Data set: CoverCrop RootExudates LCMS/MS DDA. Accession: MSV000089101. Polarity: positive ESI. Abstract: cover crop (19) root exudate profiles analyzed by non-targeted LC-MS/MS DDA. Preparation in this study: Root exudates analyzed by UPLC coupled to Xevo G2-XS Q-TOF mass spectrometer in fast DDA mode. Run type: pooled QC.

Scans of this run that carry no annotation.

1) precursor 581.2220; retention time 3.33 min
564.2409 = 1000, 227.1828 = 807, 359.1625 = 698, 572.8340 = 566,
335.2115 = 518, 419.1874 = 482, 518.7272 = 470, 97.0309 = 458,
113.1162 = 458, 153.0633 = 422, 159.0811 = 422, 362.0719 = 410,
327.0567 = 398, 409.2137 = 398

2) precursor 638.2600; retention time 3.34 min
247.1317 = 1000, 248.1422 = 361, 212.0909 = 269, 409.1754 = 200,
621.2772 = 188, 137.0627 = 157, 579.2296 = 153, 254.1010 = 149,
356.1463 = 120, 212.0805 = 116, 302.1082 = 109, 206.1098 = 104,
569.1392 = 102, 638.2681 = 102

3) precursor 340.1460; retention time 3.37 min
156.1379 = 1000, 149.0231 = 980, 174.1490 = 720, 98.1020 = 474,
207.0673 = 271, 322.2189 = 178, 116.1021 = 156, 127.0672 = 141,
103.0405 = 136, 241.1584 = 121, 102.0584 = 105, 175.1559 = 97,
89.0597 = 95, 174.1331 = 91

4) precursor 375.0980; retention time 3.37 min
112.1167 = 1000, 247.0035 = 736, 172.1321 = 667, 199.0953 = 590,
259.1158 = 506, 168.1018 = 437, 98.1053 = 429, 303.0875 = 429,
253.1330 = 422, 181.0079 = 414, 313.2056 = 406, 112.1081 = 368,
179.1651 = 330, 234.1680 = 314

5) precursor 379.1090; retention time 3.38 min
266.1838 = 1000, 361.1843 = 275, 279.1174 = 232, 222.1668 = 208,
134.0985 = 196, 163.0875 = 163, 297.1000 = 154, 362.2172 = 148,
127.0771 = 139, 152.1353 = 126, 157.0650 = 120, 327.1336 = 114,
172.0832 = 111, 193.1010 = 111

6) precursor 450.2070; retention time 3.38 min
246.1351 = 1000, 390.1750 = 782, 112.1137 = 477, 372.1665 = 327,
164.0544 = 180, 287.1536 = 113, 288.1470 = 94, 391.1864 = 93,
253.0954 = 80, 228.1274 = 78, 373.1710 = 75, 247.1373 = 72,
192.0744 = 58, 408.1908 = 57

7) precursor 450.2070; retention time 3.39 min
246.1351 = 1000, 390.1765 = 580, 372.1621 = 434, 112.1106 = 224,
247.1416 = 191, 145.0568 = 119, 288.1443 = 105, 113.1174 = 86,
156.1083 = 82, 280.1324 = 75, 391.1724 = 66, 164.0536 = 66,
342.1631 = 59, 402.1638 = 56

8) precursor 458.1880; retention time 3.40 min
297.0770 = 1000, 104.1082 = 322, 184.0715 = 165, 258.1259 = 153,
315.1065 = 143, 351.1193 = 126, 440.2014 = 124, 192.1646 = 121,
144.0700 = 109, 112.1200 = 102, 276.1249 = 98, 117.0325 = 97,
217.1071 = 90, 339.1082 = 90

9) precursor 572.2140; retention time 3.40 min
554.2244 = 1000, 536.2142 = 295, 555.2266 = 242, 244.1535 = 202,
240.1193 = 164, 538.1735 = 133, 183.0741 = 118, 476.2554 = 118,
564.2263 = 118, 327.2138 = 111, 537.2036 = 107, 365.1481 = 104,
262.1740 = 100, 518.1898 = 95

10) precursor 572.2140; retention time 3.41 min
554.2283 = 1000, 536.2025 = 165, 536.2188 = 150, 518.2230 = 114,
536.2544 = 106, 555.1751 = 98, 555.2320 = 87, 518.2094 = 80,
335.2972 = 75, 554.2563 = 74, 303.0594 = 70, 300.1319 = 70,
528.2346 = 70, 206.1262 = 65

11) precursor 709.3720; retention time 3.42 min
700.3742 = 1000, 660.2330 = 861, 518.1942 = 633, 607.2681 = 468,
467.1130 = 418, 227.1927 = 392, 393.2542 = 392, 575.8394 = 380,
692.1848 = 367, 227.1801 = 342, 594.2181 = 329, 581.1450 = 316,
670.3338 = 316, 296.1237 = 304

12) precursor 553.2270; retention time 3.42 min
553.2283 = 1000, 264.1293 = 298, 128.0903 = 266, 213.0963 = 261,
462.6554 = 250, 357.1152 = 245, 237.0829 = 229, 159.0815 = 224,
359.1468 = 224, 212.1117 = 202, 234.0870 = 186, 372.2980 = 186,
184.0684 = 176, 536.1373 = 165

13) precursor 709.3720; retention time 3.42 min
692.2507 = 1000, 385.0854 = 842, 227.1909 = 684, 650.2549 = 516,
607.1240 = 453, 403.1372 = 432, 189.1680 = 390, 467.1047 = 379,
152.0768 = 358, 393.2441 = 347, 429.1428 = 337, 528.2174 = 305,
607.2469 = 305, 696.2311 = 305

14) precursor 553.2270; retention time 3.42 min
536.2190 = 1000, 430.1957 = 986, 115.0460 = 917, 398.0999 = 778,
349.0893 = 681, 508.2242 = 666, 318.1128 = 653, 373.1472 = 625,
386.1453 = 625, 371.2362 = 597, 118.0932 = 583, 464.7075 = 569,
495.2080 = 528, 144.1051 = 472

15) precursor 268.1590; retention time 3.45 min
112.1120 = 1000, 112.1175 = 301, 106.0639 = 215, 196.0925 = 197,
133.0671 = 188, 96.0816 = 183, 139.0826 = 176, 91.0507 = 157,
98.0620 = 154, 126.0947 = 148, 123.0813 = 145, 157.0923 = 142,
120.0505 = 139, 127.0722 = 138

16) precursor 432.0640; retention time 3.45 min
306.0632 = 1000, 162.0187 = 482, 291.1013 = 404, 362.1631 = 404,
276.1082 = 295, 112.1198 = 254, 414.2362 = 254, 415.2643 = 245,
185.1485 = 223, 168.0766 = 209, 392.1627 = 209, 315.0499 = 204,
182.0812 = 195, 184.1219 = 186

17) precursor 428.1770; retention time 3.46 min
184.0716 = 1000, 184.0802 = 655, 338.0710 = 440, 113.0674 = 216,
182.1249 = 207, 151.1141 = 190, 104.1129 = 185, 146.0832 = 173,
318.2044 = 171, 237.1741 = 168, 228.1658 = 148, 387.0179 = 148,
392.1625 = 148, 298.0439 = 142

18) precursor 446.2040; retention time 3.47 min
327.0863 = 1000, 361.0054 = 681, 190.1343 = 605, 256.0307 = 593,
429.2229 = 572, 201.1283 = 550, 206.1151 = 517, 358.0950 = 506,
397.1559 = 483, 215.1393 = 461, 291.1080 = 450, 205.1075 = 429,
223.1203 = 429, 428.2315 = 418

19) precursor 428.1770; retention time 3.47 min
184.0745 = 1000, 184.0668 = 306, 428.1833 = 171, 267.1714 = 132,
156.1056 = 121, 336.0875 = 115, 367.1791 = 100, 366.2314 = 95,
225.1637 = 91, 238.1378 = 89, 305.0489 = 85, 208.1346 = 82,
90.0688 = 80, 128.0873 = 72

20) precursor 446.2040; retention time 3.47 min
333.1284 = 1000, 389.1793 = 988, 190.1196 = 937, 202.0256 = 875,
285.0401 = 676, 212.1327 = 650, 178.0863 = 550, 284.1653 = 550,
428.1745 = 550, 446.2015 = 550, 249.1754 = 525, 112.1086 = 512,
359.0001 = 488, 136.0683 = 475

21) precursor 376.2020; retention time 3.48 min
112.1124 = 1000, 172.1338 = 603, 316.1775 = 274, 127.0394 = 213,
145.0502 = 195, 317.1732 = 125, 294.1479 = 109, 109.0315 = 107,
341.1349 = 89, 205.0745 = 83, 138.0588 = 83, 359.1992 = 71,
206.0744 = 69, 265.9156 = 69

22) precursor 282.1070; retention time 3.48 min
185.0858 = 1000, 144.1026 = 286, 102.0925 = 261, 112.1126 = 243,
99.0465 = 219, 184.0924 = 216, 203.0593 = 205, 134.1046 = 202,
165.0732 = 184, 111.1029 = 177, 140.1500 = 166, 165.0919 = 166,
136.0735 = 156, 69.0428 = 148

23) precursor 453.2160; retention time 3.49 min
453.2137 = 1000, 139.0546 = 644, 200.1018 = 577, 368.6714 = 490,
142.1331 = 477, 130.1042 = 415, 150.0329 = 415, 436.1874 = 415,
290.0826 = 378, 325.1855 = 378, 418.7377 = 297, 121.0383 = 279,
161.1041 = 279, 292.1600 = 279

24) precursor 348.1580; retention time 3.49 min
178.0820 = 1000, 258.0858 = 1000, 231.0873 = 963, 283.0906 = 850,
103.0641 = 675, 286.1731 = 637, 248.0854 = 600, 70.0626 = 563,
287.2204 = 563, 188.0801 = 537, 166.1216 = 525, 116.0391 = 512,
193.1181 = 512, 298.0909 = 512

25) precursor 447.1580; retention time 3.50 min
184.0694 = 1000, 389.1785 = 963, 425.1653 = 765, 303.1834 = 708,
67.0577 = 694, 321.1602 = 680, 217.0960 = 651, 305.1526 = 637,
365.1263 = 637, 368.1798 = 623, 336.2449 = 581, 258.1151 = 552,
430.1838 = 552, 310.1428 = 510

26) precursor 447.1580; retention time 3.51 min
430.2073 = 1000, 167.1082 = 539, 180.1311 = 311, 172.1169 = 293,
138.0751 = 287, 193.1297 = 281, 421.1973 = 281, 184.0803 = 258,
112.1087 = 240, 110.1129 = 223, 361.1521 = 211, 414.0725 = 205,
328.0962 = 193, 335.1112 = 193

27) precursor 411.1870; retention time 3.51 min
393.1866 = 1000, 266.1237 = 448, 168.1379 = 415, 310.1308 = 415,
282.1534 = 389, 70.0679 = 363, 394.9991 = 324, 227.1590 = 305,
81.0379 = 292, 206.0926 = 292, 144.0713 = 285, 394.1999 = 279,
393.2411 = 266, 112.1104 = 259

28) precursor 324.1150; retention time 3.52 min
105.0340 = 1000, 179.0350 = 787, 219.0643 = 287, 182.1208 = 273,
228.0745 = 245, 252.1239 = 178, 138.0731 = 172, 282.1753 = 172,
115.0344 = 157, 295.1539 = 152, 112.1148 = 146, 189.0541 = 146,
265.0769 = 145, 181.0573 = 143

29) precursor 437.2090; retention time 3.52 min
407.2752 = 1000, 290.0978 = 956, 115.0902 = 768, 251.1409 = 724,
100.1153 = 710, 166.1302 = 623, 255.1418 = 623, 291.0539 = 609,
112.1107 = 580, 147.0502 = 565, 257.0980 = 551, 155.0562 = 521,
340.2677 = 521, 359.2122 = 507

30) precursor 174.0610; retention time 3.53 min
131.0746 = 1000, 130.0634 = 320, 103.0554 = 103, 132.0740 = 74,
132.0792 = 66, 144.0907 = 63, 146.0973 = 57, 130.0741 = 50,
133.0944 = 50, 128.0550 = 43

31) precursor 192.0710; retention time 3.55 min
131.0750 = 1000, 174.0926 = 281, 146.1011 = 158, 130.0666 = 121,
146.0934 = 109, 132.0787 = 68

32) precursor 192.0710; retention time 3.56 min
131.0737 = 1000, 174.0914 = 305, 146.0949 = 187, 130.0665 = 171,
145.0907 = 54, 144.0837 = 44, 175.0927 = 41

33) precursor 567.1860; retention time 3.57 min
255.0650 = 1000, 416.1687 = 603, 417.6566 = 542, 419.1140 = 542,
354.0641 = 470, 432.2018 = 445, 185.1686 = 434, 537.2657 = 373,
356.2304 = 325, 404.1339 = 313, 524.2511 = 313, 540.1909 = 313,
227.1745 = 301, 310.0021 = 301

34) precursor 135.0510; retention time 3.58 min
91.0559 = 1000, 77.0390 = 708, 115.0571 = 214, 117.0773 = 168,
117.0554 = 165, 65.0394 = 139, 107.0503 = 90, 116.0566 = 75,
107.0615 = 72, 119.0458 = 70, 70.0370 = 67, 89.0385 = 67,
93.0717 = 67, 108.0433 = 61

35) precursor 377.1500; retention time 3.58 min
254.0965 = 1000, 156.1438 = 594, 231.1206 = 461, 275.1766 = 461,
296.0736 = 461, 286.1640 = 402, 148.0827 = 392, 296.1586 = 392,
337.1360 = 392, 108.0602 = 382, 112.1114 = 382, 361.1650 = 382,
273.0909 = 353, 295.1812 = 333

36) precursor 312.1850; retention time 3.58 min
226.0728 = 1000, 112.1132 = 262, 208.0663 = 261, 112.1189 = 83,
176.1113 = 66, 294.1345 = 66, 227.0798 = 53, 177.0725 = 51,
179.1391 = 51, 139.0814 = 50, 229.0929 = 47, 276.1776 = 47,
231.0930 = 45, 295.1899 = 44

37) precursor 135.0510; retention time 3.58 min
91.0577 = 1000, 115.0585 = 309, 77.0381 = 304, 79.0554 = 262,
115.0501 = 172, 77.0445 = 144, 92.0602 = 140, 107.0891 = 96,
79.0596 = 85, 117.0460 = 83, 107.0440 = 71, 119.0340 = 59,
90.0379 = 57, 94.0655 = 55

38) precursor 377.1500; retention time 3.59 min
317.2431 = 1000, 259.1602 = 705, 359.1608 = 662, 109.0422 = 618,
112.1137 = 586, 219.0766 = 489, 250.0844 = 446, 98.1000 = 417,
101.0776 = 403, 282.9153 = 381, 295.1553 = 374, 159.1166 = 367,
245.1022 = 360, 295.1429 = 333

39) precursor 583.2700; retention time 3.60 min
214.1687 = 1000, 413.2116 = 966, 485.1076 = 830, 522.2252 = 659,
312.1403 = 648, 172.0128 = 568, 327.0068 = 568, 336.2023 = 557,
313.0851 = 534, 255.0275 = 500, 358.1615 = 500, 519.1232 = 443,
308.7110 = 420, 378.1755 = 420

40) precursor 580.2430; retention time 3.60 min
409.1743 = 1000, 410.1834 = 173, 332.1180 = 99, 394.1333 = 94,
242.1747 = 85, 550.3385 = 84, 491.1651 = 79, 508.1748 = 75,
336.1671 = 70, 393.0633 = 70, 520.1688 = 70, 485.5188 = 68,
236.1063 = 62, 365.1386 = 62

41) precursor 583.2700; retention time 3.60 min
226.0792 = 1000, 413.1720 = 667, 316.1382 = 667, 393.1520 = 637,
473.0900 = 588, 552.3152 = 480, 167.0392 = 451, 237.1605 = 451,
566.3330 = 431, 174.0377 = 412, 413.1866 = 360, 420.1090 = 353,
539.1092 = 353, 414.0652 = 343

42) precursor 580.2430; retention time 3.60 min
409.1761 = 1000, 410.1792 = 280, 580.2389 = 98, 252.1205 = 77,
491.0701 = 69, 283.0736 = 58, 564.2073 = 55, 244.1715 = 52,
391.0964 = 52, 426.2328 = 48, 481.2529 = 48, 259.0641 = 46,
493.2055 = 45, 268.0552 = 42

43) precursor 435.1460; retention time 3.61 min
151.0400 = 1000, 339.2188 = 658, 264.0370 = 557, 418.1613 = 524,
124.0387 = 436, 308.2199 = 410, 248.0540 = 383, 417.3006 = 376,
418.2240 = 362, 106.0357 = 322, 251.1820 = 289, 401.1741 = 289,
192.0968 = 282, 153.0502 = 269

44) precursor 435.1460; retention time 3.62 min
248.0522 = 1000, 198.1559 = 743, 151.0327 = 512, 151.0501 = 509,
208.1598 = 477, 306.1658 = 470, 248.1007 = 432, 142.0956 = 371,
192.1490 = 371, 270.1443 = 371, 317.1258 = 371, 400.2288 = 326,
418.1219 = 326, 187.0712 = 318

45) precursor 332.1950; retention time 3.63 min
233.1315 = 1000, 166.0547 = 285, 234.1345 = 128, 136.0480 = 79,
215.1265 = 79, 234.1172 = 78, 138.0600 = 75, 229.0601 = 61,
250.1611 = 55, 101.0987 = 53, 168.9899 = 46, 203.9984 = 44,
177.0658 = 42, 251.1354 = 41

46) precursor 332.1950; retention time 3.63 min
233.1294 = 1000, 166.0554 = 267, 234.1192 = 150, 234.1344 = 110,
250.1547 = 101, 210.0505 = 97, 234.1107 = 83, 206.1194 = 73,
163.0943 = 69, 250.1076 = 68, 250.0850 = 58, 162.1262 = 52,
204.0894 = 50, 251.1071 = 48

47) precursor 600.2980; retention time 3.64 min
413.1952 = 1000, 414.1951 = 103, 156.1039 = 59, 439.1480 = 58,
600.3007 = 56, 342.1341 = 53, 539.2662 = 52, 373.1537 = 47,
414.1387 = 47, 582.1934 = 45, 247.0632 = 41

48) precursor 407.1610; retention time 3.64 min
349.1833 = 1000, 350.1837 = 62, 350.1974 = 42

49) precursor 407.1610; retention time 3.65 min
349.1837 = 1000, 350.1794 = 42

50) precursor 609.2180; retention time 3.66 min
413.1202 = 1000, 592.2366 = 810, 439.1060 = 734, 459.1081 = 726,
479.3329 = 526, 337.1757 = 495, 592.3265 = 484, 208.1377 = 421,
441.1802 = 411, 447.1731 = 379, 367.1435 = 368, 478.2821 = 347,
200.0706 = 337, 430.1791 = 326

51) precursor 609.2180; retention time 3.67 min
133.0754 = 1000, 510.2803 = 746, 556.1943 = 730, 438.1851 = 698,
481.1541 = 683, 581.1860 = 666, 223.1245 = 603, 224.0735 = 603,
476.0817 = 603, 492.2188 = 603, 362.8245 = 571, 520.2438 = 555,
267.1641 = 524, 352.7036 = 524

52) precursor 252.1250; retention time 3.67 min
170.0848 = 1000, 124.0749 = 613, 110.0604 = 442, 170.0773 = 355,
111.0441 = 281, 128.0720 = 191, 119.0907 = 129, 206.1545 = 88,
153.0272 = 86, 170.1238 = 73, 234.1557 = 72, 83.0860 = 71,
107.0880 = 71, 117.0708 = 71

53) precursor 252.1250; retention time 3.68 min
170.0816 = 1000, 124.0776 = 566, 110.0582 = 270, 111.0501 = 228,
110.0641 = 221, 111.0421 = 186, 128.0684 = 106, 123.0704 = 76,
122.0632 = 57, 137.0951 = 54, 82.0609 = 53, 234.1801 = 52,
137.1026 = 51, 84.9650 = 51

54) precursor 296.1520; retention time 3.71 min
112.1139 = 1000, 139.0726 = 212, 123.0796 = 165, 296.1479 = 139,
123.0433 = 126, 153.0506 = 123, 149.0282 = 117, 83.0528 = 112,
133.0665 = 111, 113.1188 = 107, 110.0766 = 85, 166.0545 = 81,
91.0555 = 80, 111.0463 = 79

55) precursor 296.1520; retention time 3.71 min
112.1136 = 1000, 139.0755 = 334, 151.0738 = 106, 167.0725 = 91,
176.0992 = 90, 140.0942 = 85, 250.1857 = 81, 123.0456 = 78,
123.0510 = 75, 150.0733 = 75, 165.0221 = 75, 204.1437 = 71,
162.0513 = 64, 179.0715 = 64

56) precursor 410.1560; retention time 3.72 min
392.1684 = 1000, 226.1411 = 514, 226.1554 = 221, 393.1787 = 209,
208.1368 = 158, 127.0387 = 140, 72.0472 = 131, 149.0212 = 122,
178.1270 = 120, 284.1031 = 111, 144.0671 = 104, 96.0497 = 98,
350.2485 = 96, 347.0645 = 93

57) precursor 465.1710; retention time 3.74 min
249.0119 = 1000, 335.1797 = 957, 239.0910 = 900, 100.1140 = 885,
115.0892 = 885, 199.0784 = 843, 334.1930 = 843, 240.1463 = 814,
448.2299 = 800, 407.1928 = 729, 268.1379 = 686, 423.2137 = 671,
266.0934 = 629, 159.0822 = 625

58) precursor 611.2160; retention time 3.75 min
592.2790 = 1000, 339.2192 = 766, 441.0943 = 630, 502.0880 = 630,
211.0947 = 518, 450.1802 = 518, 451.5468 = 444, 133.0867 = 432,
427.7071 = 395, 512.2341 = 395, 552.3252 = 383, 354.0769 = 370,
355.1699 = 370, 568.1694 = 370

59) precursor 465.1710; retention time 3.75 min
407.1944 = 1000, 231.0896 = 614, 447.2503 = 553, 124.0574 = 544,
151.0773 = 544, 112.0866 = 500, 292.1450 = 439, 300.0991 = 430,
282.0577 = 421, 301.1562 = 412, 429.2061 = 377, 275.1045 = 369,
116.0212 = 360, 239.2592 = 360

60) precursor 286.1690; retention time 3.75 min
157.0858 = 1000, 112.1121 = 662, 112.1182 = 243, 157.0940 = 206,
83.0839 = 197, 111.0803 = 165, 185.0500 = 159, 139.0767 = 123,
226.2281 = 121, 185.0341 = 113, 205.1027 = 106, 158.0878 = 104,
173.0762 = 96, 70.0611 = 94

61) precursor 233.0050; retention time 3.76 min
215.0258 = 1000, 168.0574 = 563, 216.0323 = 135

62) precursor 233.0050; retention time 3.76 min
215.0260 = 1000, 168.0572 = 457, 216.0326 = 100

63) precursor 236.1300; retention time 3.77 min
122.0981 = 1000, 154.0981 = 556, 190.1543 = 146, 177.1437 = 141,
136.0488 = 140, 137.0374 = 140, 154.1191 = 123, 82.0680 = 117,
172.1182 = 115, 154.1340 = 111, 94.0667 = 103, 134.0967 = 99,
109.0828 = 99, 149.0268 = 97

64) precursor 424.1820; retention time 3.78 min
154.0962 = 1000, 316.1513 = 797, 330.2144 = 660, 137.0688 = 553,
262.1572 = 532, 172.1041 = 415, 396.1396 = 411, 336.2692 = 397,
91.0615 = 376, 235.0973 = 362, 165.0608 = 355, 213.1006 = 348,
259.1782 = 348, 311.2512 = 348

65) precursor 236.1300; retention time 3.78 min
122.0970 = 1000, 108.0466 = 257, 154.0274 = 182, 154.1017 = 167,
120.0871 = 138, 190.1641 = 136, 154.0920 = 124, 218.1630 = 123,
105.0815 = 113, 148.1081 = 113, 111.0876 = 100, 109.0770 = 89,
123.1012 = 74, 200.1054 = 74

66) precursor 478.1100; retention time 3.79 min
122.0244 = 1000, 140.0366 = 601, 461.2654 = 192, 460.2573 = 181,
266.0717 = 122, 305.1627 = 122, 97.0301 = 119, 94.0269 = 118,
460.2310 = 114, 140.0271 = 106, 393.2187 = 102, 226.1467 = 88,
98.0371 = 85, 263.1517 = 85

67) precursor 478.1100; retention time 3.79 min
122.0245 = 1000, 140.0330 = 359, 460.2602 = 273, 94.0359 = 222,
226.1390 = 210, 140.0440 = 195, 266.0636 = 180, 317.0062 = 173,
460.2816 = 173, 178.0882 = 164, 147.1193 = 143, 461.2395 = 138,
391.2926 = 131, 291.1346 = 115

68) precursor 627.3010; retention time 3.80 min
526.5585 = 1000, 549.3656 = 683, 499.2658 = 600, 207.0591 = 542,
401.0861 = 529, 261.0236 = 447, 109.0349 = 424, 386.1945 = 400,
529.2419 = 400, 609.2985 = 388, 330.1970 = 377, 410.1626 = 365,
140.0306 = 330, 214.1436 = 330

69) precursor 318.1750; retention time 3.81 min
236.1275 = 1000, 273.1172 = 232, 236.1429 = 179, 227.0891 = 167,
192.1135 = 165, 227.0700 = 158, 159.0932 = 146, 201.0920 = 132,
230.1416 = 125, 152.0430 = 109, 187.0941 = 109, 175.1359 = 107,
136.0784 = 102, 124.0779 = 100

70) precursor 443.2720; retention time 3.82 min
175.1203 = 1000, 271.1743 = 716, 86.0954 = 443, 156.1163 = 267,
116.0780 = 152, 184.1210 = 152, 156.0999 = 138, 397.1412 = 138,
128.1134 = 137, 115.0911 = 127, 271.1888 = 119, 272.1838 = 118,
158.0909 = 113, 128.1046 = 111

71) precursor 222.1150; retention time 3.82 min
137.0836 = 1000, 136.0786 = 481, 108.0823 = 260, 137.0934 = 182,
138.0909 = 178, 120.0815 = 168, 136.0721 = 148, 91.0571 = 97,
109.0896 = 95, 141.1058 = 86, 147.0074 = 78, 175.1019 = 71,
164.1094 = 53, 190.1252 = 53

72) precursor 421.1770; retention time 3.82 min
404.2113 = 1000, 84.0890 = 959, 403.2589 = 888, 348.1694 = 745,
350.1877 = 734, 340.2035 = 704, 260.1641 = 673, 421.1755 = 644,
138.0286 = 563, 351.1822 = 510, 98.0666 = 490, 331.2128 = 479,
219.0744 = 439, 188.0575 = 408

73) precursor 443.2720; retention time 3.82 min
175.1188 = 1000, 271.1830 = 792, 156.1129 = 265, 86.0971 = 256,
158.0896 = 255, 282.1472 = 250, 116.0686 = 177, 157.1119 = 168,
86.1033 = 164, 158.0970 = 145, 112.0832 = 131, 271.1681 = 125,
427.2810 = 119, 362.1643 = 117

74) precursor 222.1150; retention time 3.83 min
137.0842 = 1000, 136.0779 = 338, 147.0097 = 116, 108.0816 = 95,
120.0794 = 65, 138.0890 = 49, 147.0044 = 47

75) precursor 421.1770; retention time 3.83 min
96.0869 = 1000, 349.1905 = 1000, 331.1789 = 674, 237.1004 = 652,
180.1392 = 576, 263.1574 = 554, 166.1271 = 511, 181.0605 = 500,
340.2302 = 478, 350.1938 = 478, 112.1159 = 467, 289.1278 = 457,
322.1414 = 457, 403.2645 = 446

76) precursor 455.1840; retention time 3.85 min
124.0232 = 1000, 288.0856 = 710, 228.1290 = 690, 146.0807 = 600,
337.1524 = 550, 53.0459 = 510, 394.1742 = 500, 136.0798 = 490,
251.1353 = 450, 112.1123 = 430, 99.0633 = 420, 398.6527 = 420,
208.0812 = 390, 341.0860 = 380

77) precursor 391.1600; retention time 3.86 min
351.1416 = 1000, 149.0213 = 466, 343.1739 = 391, 126.0587 = 379,
126.0515 = 338, 201.1026 = 311, 208.1335 = 277, 108.0454 = 251,
261.1325 = 235, 117.0760 = 227, 180.1017 = 215, 268.1147 = 215,
252.1313 = 203, 221.0435 = 199

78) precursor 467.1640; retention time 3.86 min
409.1869 = 1000, 278.0720 = 910, 425.1693 = 899, 134.0625 = 881,
391.1735 = 866, 355.2103 = 761, 362.2119 = 672, 175.1122 = 657,
315.0956 = 657, 342.1788 = 627, 339.1930 = 582, 380.1091 = 567,
450.3105 = 552, 382.1371 = 537

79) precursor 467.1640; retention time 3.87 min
388.7382 = 1000, 288.2365 = 942, 450.1711 = 510, 127.0432 = 471,
168.0530 = 452, 449.1733 = 452, 345.9879 = 442, 380.1053 = 442,
307.0855 = 415, 112.1100 = 413, 266.1515 = 394, 450.2031 = 394,
174.1562 = 385, 257.0918 = 346

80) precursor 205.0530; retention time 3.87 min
123.0908 = 1000, 123.0996 = 341, 124.0965 = 219, 124.0689 = 177,
106.0630 = 141, 124.0770 = 127, 117.0673 = 77, 169.0880 = 72,
177.0226 = 71, 191.0963 = 67, 94.0302 = 67, 187.1270 = 62,
133.0533 = 61, 148.0805 = 59

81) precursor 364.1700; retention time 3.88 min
330.2205 = 1000, 329.0783 = 760, 348.2284 = 719, 282.1666 = 550,
364.1743 = 510, 203.0511 = 485, 348.2421 = 379, 190.0534 = 354,
121.0820 = 347, 178.1273 = 328, 221.1181 = 328, 235.1435 = 321,
286.1816 = 321, 351.2131 = 315

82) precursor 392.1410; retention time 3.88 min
126.0581 = 1000, 108.0465 = 365, 149.0208 = 358, 112.1149 = 241,
208.1385 = 213, 126.0482 = 187, 287.1322 = 167, 226.1291 = 160,
374.1610 = 147, 110.0614 = 140, 237.0713 = 133, 265.1865 = 128,
347.2312 = 126, 257.1302 = 121

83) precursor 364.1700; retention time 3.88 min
348.2369 = 1000, 330.2244 = 855, 112.1140 = 822, 282.1322 = 726,
192.1074 = 637, 226.0948 = 637, 223.1342 = 562, 364.1712 = 548,
284.1701 = 540, 191.1315 = 368, 84.0882 = 347, 249.1257 = 334,
112.0810 = 314, 156.1318 = 314

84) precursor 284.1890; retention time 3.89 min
125.0963 = 1000, 97.1017 = 654, 125.0902 = 299, 112.1105 = 259,
187.0829 = 219, 112.0799 = 210, 108.0955 = 205, 238.0783 = 186,
137.0973 = 175, 186.0901 = 175, 143.1082 = 166, 107.0847 = 165,
55.0583 = 163, 69.0453 = 155

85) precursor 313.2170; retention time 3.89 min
253.2280 = 1000, 154.1217 = 671, 112.1123 = 243, 254.2333 = 210,
171.1485 = 190, 114.0973 = 142, 214.0972 = 133, 196.1320 = 130,
114.0888 = 129, 298.0446 = 100, 170.1063 = 97, 145.1064 = 91,
168.1356 = 90, 250.0762 = 83

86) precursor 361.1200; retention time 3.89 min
303.1397 = 1000, 174.0620 = 961, 344.1906 = 771, 83.0891 = 759,
279.1736 = 730, 326.2275 = 670, 257.0884 = 645, 161.0906 = 632,
112.9775 = 569, 114.0931 = 569, 151.0782 = 569, 279.1641 = 556,
361.1233 = 554, 302.1780 = 531

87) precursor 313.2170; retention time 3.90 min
253.2275 = 1000, 154.1234 = 833, 171.1493 = 409, 112.1105 = 139,
168.1420 = 134, 296.1867 = 130, 114.0917 = 98, 254.2226 = 97,
109.1036 = 96, 214.1517 = 94, 298.0457 = 92, 133.0981 = 86,
254.2353 = 72, 114.1028 = 71

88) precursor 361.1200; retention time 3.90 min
303.1397 = 1000, 279.1485 = 942, 97.0739 = 835, 112.1184 = 779,
112.1067 = 750, 262.1399 = 740, 322.7595 = 702, 307.0685 = 500,
255.1587 = 471, 262.1699 = 458, 280.1582 = 452, 153.1165 = 442,
98.1014 = 433, 150.0936 = 423

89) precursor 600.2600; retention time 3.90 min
358.2586 = 1000, 340.2484 = 863, 341.2484 = 617, 340.2660 = 463,
420.2104 = 380, 258.1670 = 258, 420.2274 = 192, 359.2527 = 168,
395.2178 = 158, 266.2098 = 137, 579.2520 = 124, 409.2321 = 121,
578.3667 = 121, 583.3369 = 118

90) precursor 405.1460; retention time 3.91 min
347.1607 = 1000, 217.1061 = 801, 319.1414 = 780, 278.1029 = 596,
280.0806 = 578, 264.0771 = 523, 345.1767 = 519, 348.1817 = 514,
360.2623 = 483, 112.0829 = 440, 231.0811 = 440, 303.1441 = 440,
361.1592 = 431, 222.1105 = 413

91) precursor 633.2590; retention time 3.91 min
633.2595 = 1000, 479.0698 = 124, 226.0948 = 79, 525.2908 = 79,
133.0875 = 75, 591.2921 = 70, 355.1057 = 60, 552.9233 = 60,
614.2956 = 60, 386.0519 = 59, 261.1298 = 55, 447.1039 = 55,
471.3377 = 54, 506.2919 = 54
